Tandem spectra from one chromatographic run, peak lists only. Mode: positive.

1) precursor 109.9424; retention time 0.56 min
53.005:10 55.936:13 66.020:11 68.982:95 69.996:47 70.991:44 71.955:100 72.940:48 78.992:15 79.949:9 81.030:8 82.019:8 86.997:12 88.011:11 88.943:10 92.010:19 94.042:7 97.953:8 98.962:12 99.946:7 100.961:18

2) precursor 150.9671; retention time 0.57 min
66.017:27 67.019:2 68.016:3 68.980:43 69.983:4 70.979:4 71.951:5 82.013:4 110.007:100 111.010:10 112.006:9

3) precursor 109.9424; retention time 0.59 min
65.034:2 66.027:3 67.952:3 68.980:17 69.983:9 70.962:9 71.951:100 72.940:5 78.038:9 80.940:4 82.072:2 83.056:8 84.081:4 93.045:14 95.059:4 96.033:4 98.960:4 100.957:4 102.035:3

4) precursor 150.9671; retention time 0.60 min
66.018:21 67.019:3 68.018:4 68.982:35 69.983:6 70.979:3 71.951:19 82.011:4 110.007:100 111.010:12 112.006:9

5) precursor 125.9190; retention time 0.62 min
66.018:5 66.949:2 67.949:7 68.982:16 69.986:6 70.982:4 84.081:26 84.959:100 86.059:3 86.961:5 88.970:9 89.966:3 96.964:6 98.061:4 109.042:2 110.014:7 111.012:2 112.014:2

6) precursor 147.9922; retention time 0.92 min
65.039:5 66.022:6 67.053:2 68.054:4 69.034:12 71.013:2 71.932:2 73.031:3 77.042:2 81.032:4 84.047:6 89.945:8 91.055:12 93.033:3 95.049:2 96.964:13 97.972:3 98.975:3 102.056:100 103.058:10 105.070:2 106.031:2 106.903:8 108.905:4 109.025:2 110.007:9 110.977:2 112.040:4 112.952:4 113.959:2 119.049:18 120.051:3 121.033:8 125.031:2 130.045:4 135.027:7

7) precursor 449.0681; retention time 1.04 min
287.055:100 288.058:11

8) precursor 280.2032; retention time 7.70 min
81.069:8 83.088:3 95.087:9 97.099:3 100.075:2 107.085:2 109.102:8 111.120:3 114.092:5 119.087:3 121.103:4 123.117:6 128.107:5 133.103:4 135.117:5 137.132:6 139.116:2 142.127:3 147.119:5 149.136:6 151.152:6 156.138:2 161.129:6 163.146:6 165.162:6 167.142:3 170.158:2 175.153:5 179.184:5 184.175:2 189.165:3 198.188:2 245.227:55 246.228:8 263.239:100 264.242:11

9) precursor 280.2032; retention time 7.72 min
81.071:6 83.086:3 95.085:11 97.101:5 100.071:3 109.102:13 111.118:3 114.092:5 119.087:2 121.100:4 123.119:7 128.104:6 133.103:4 135.115:5 137.132:7 139.114:2 141.129:2 142.127:4 147.117:6 149.136:6 151.147:8 156.140:3 161.135:8 163.146:6 165.164:7 170.156:3 175.153:6 179.181:7 184.173:3 189.165:4 198.182:3 221.228:2 245.224:56 246.231:7 263.232:100 264.239:14

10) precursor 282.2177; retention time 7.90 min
69.068:3 81.069:8 83.084:14 95.083:13 97.101:25 100.075:6 107.087:3 109.102:11 111.115:15 114.092:12 121.103:10 123.117:6 125.096:6 128.107:12 135.117:19 137.132:4 139.109:5 142.122:7 149.131:18 151.147:4 153.125:4 156.138:5 163.146:10 165.167:3 167.142:3 170.153:4 177.163:7 184.173:4 191.180:5 198.182:3 212.199:3 226.216:3 247.240:100 248.245:11 265.251:86 266.258:9

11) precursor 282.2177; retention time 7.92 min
69.068:4 81.069:9 83.084:17 95.085:16 97.101:28 100.075:7 107.085:4 109.102:11 111.115:18 114.090:14 121.100:12 123.117:7 125.096:8 128.107:12 135.115:22 137.132:5 139.111:6 142.122:7 149.131:22 151.147:4 153.125:4 156.138:5 163.146:13 165.162:4 167.142:3 170.156:4 177.163:8 184.170:3 191.180:5 198.185:3 212.201:3 226.219:3 247.240:100 248.245:14 265.251:90 266.255:12

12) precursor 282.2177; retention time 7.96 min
69.068:3 81.069:8 83.084:15 95.085:14 97.101:24 100.075:6 107.085:3 109.102:10 111.115:16 114.092:12 121.100:10 123.115:6 125.096:7 128.107:10 135.117:20 137.132:4 139.109:5 142.122:6 149.131:20 151.147:3 153.125:3 156.138:5 163.148:11 165.164:3 167.145:2 170.153:4 177.163:7 184.173:3 191.180:5 198.182:3 212.204:3 226.216:3 247.240:100 248.245:13 265.251:90 266.255:10

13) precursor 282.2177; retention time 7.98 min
69.070:3 81.069:7 83.086:14 95.083:11 97.101:20 100.075:6 107.087:3 109.102:10 111.115:15 114.092:13 121.100:9 123.117:5 125.096:6 128.107:9 135.117:18 137.135:4 139.111:6 142.122:6 149.131:18 151.147:5 153.125:4 156.135:4 163.146:10 165.164:3 167.148:2 170.156:4 177.163:6 184.167:4 191.180:4 198.188:3 205.196:2 212.204:3 247.240:100 248.245:13 265.254:78 266.255:9

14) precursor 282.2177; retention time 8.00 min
69.070:4 81.073:12 83.084:20 85.103:4 95.087:19 97.101:28 100.075:8 107.089:5 109.102:14 111.115:17 114.090:18 121.100:13 123.122:8 125.100:10 128.107:13 135.117:24 137.135:6 139.114:8 142.125:9 149.134:17 151.147:6 153.131:7 156.138:7 163.148:13 165.164:6 170.158:6 177.165:9 184.173:6 191.183:6 195.172:5 212.199:5 226.219:6 247.240:100 248.245:18 265.254:91 266.258:13

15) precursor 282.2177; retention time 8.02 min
81.069:12 83.086:20 95.087:19 97.103:24 100.073:11 107.087:5 109.099:13 111.118:22 114.092:18 121.103:13 123.115:10 125.098:10 128.107:17 135.117:29 137.132:9 139.116:9 142.127:14 149.131:18 151.144:7 153.125:8 156.140:12 163.148:13 165.167:8 167.140:5 170.153:8 177.163:8 181.164:5 184.173:5 191.177:7 198.191:7 226.213:5 245.080:5 247.240:100 248.248:15 265.254:70 266.265:12

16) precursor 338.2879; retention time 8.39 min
81.067:3 83.086:6 95.087:5 97.101:9 100.077:3 109.102:5 111.115:7 114.092:5 121.103:4 123.117:4 125.134:4 128.109:5 135.117:7 137.132:3 142.125:3 149.136:6 156.138:3 163.148:4 170.153:3 177.163:3 184.167:3 198.188:3 212.199:3 226.213:3 254.251:3 268.262:3 303.305:52 304.310:6 321.313:100 322.319:14

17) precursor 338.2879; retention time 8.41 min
81.069:3 83.084:5 95.085:5 97.101:9 109.102:4 111.115:7 114.092:4 121.098:3 123.117:3 125.132:3 128.107:5 135.117:7 142.122:3 149.131:7 156.138:3 163.148:4 170.153:3 184.167:3 198.185:3 226.213:3 240.232:3 254.248:3 268.262:3 303.305:57 304.310:7 321.313:100 322.319:16

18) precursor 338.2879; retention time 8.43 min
81.069:4 83.084:5 95.083:5 97.101:9 109.102:5 111.115:7 114.092:5 121.103:3 123.115:3 125.132:3 128.107:5 135.117:6 142.122:4 149.131:7 156.138:3 163.146:4 184.170:3 212.201:3 226.216:3 240.232:3 254.248:3 268.265:3 303.305:59 304.307:7 321.313:100 322.315:17

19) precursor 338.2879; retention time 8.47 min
81.073:3 83.086:6 95.083:4 97.103:10 109.102:5 111.115:8 114.092:6 121.100:4 123.115:5 125.137:4 128.111:6 135.117:6 137.132:3 139.114:3 142.125:4 149.134:6 156.138:3 163.151:4 177.163:4 184.175:3 198.188:4 212.199:4 240.238:3 268.262:3 301.078:3 303.305:49 304.307:8 321.313:100 322.319:12

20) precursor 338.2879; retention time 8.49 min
81.069:8 83.086:11 95.083:7 97.101:18 109.102:6 111.118:14 114.092:7 121.105:11 123.122:7 125.137:7 128.107:16 135.120:11 137.132:5 139.109:9 142.122:14 149.126:13 151.144:4 153.136:5 156.138:8 163.151:7 170.153:7 184.167:6 191.180:4 198.194:6 212.204:6 226.222:8 240.235:4 247.247:5 254.258:6 268.269:6 282.274:9 301.082:15 303.305:70 304.310:19 321.313:100 322.319:19

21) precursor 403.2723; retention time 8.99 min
133.028:4 151.036:72 152.039:3 175.077:3 367.306:4 385.308:100 386.313:15

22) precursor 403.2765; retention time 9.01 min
133.028:5 151.036:62 152.039:4 161.062:2 175.075:3 367.302:4 368.310:2 385.308:100 386.317:15

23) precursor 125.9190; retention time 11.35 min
66.996:8 67.998:4 76.004:3 84.959:100 88.950:3 96.960:5 97.976:3 109.971:3 112.967:3

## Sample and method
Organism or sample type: Syzygium malaccense
Instrument: Xevo G2-S QTof
Latitude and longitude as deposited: 32.88 N, 117.23 W
Material: fruit peel water extract
Extract: hot water (100 °C, 30 min)
Project: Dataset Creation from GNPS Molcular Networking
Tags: Natural Dyes, Colorants
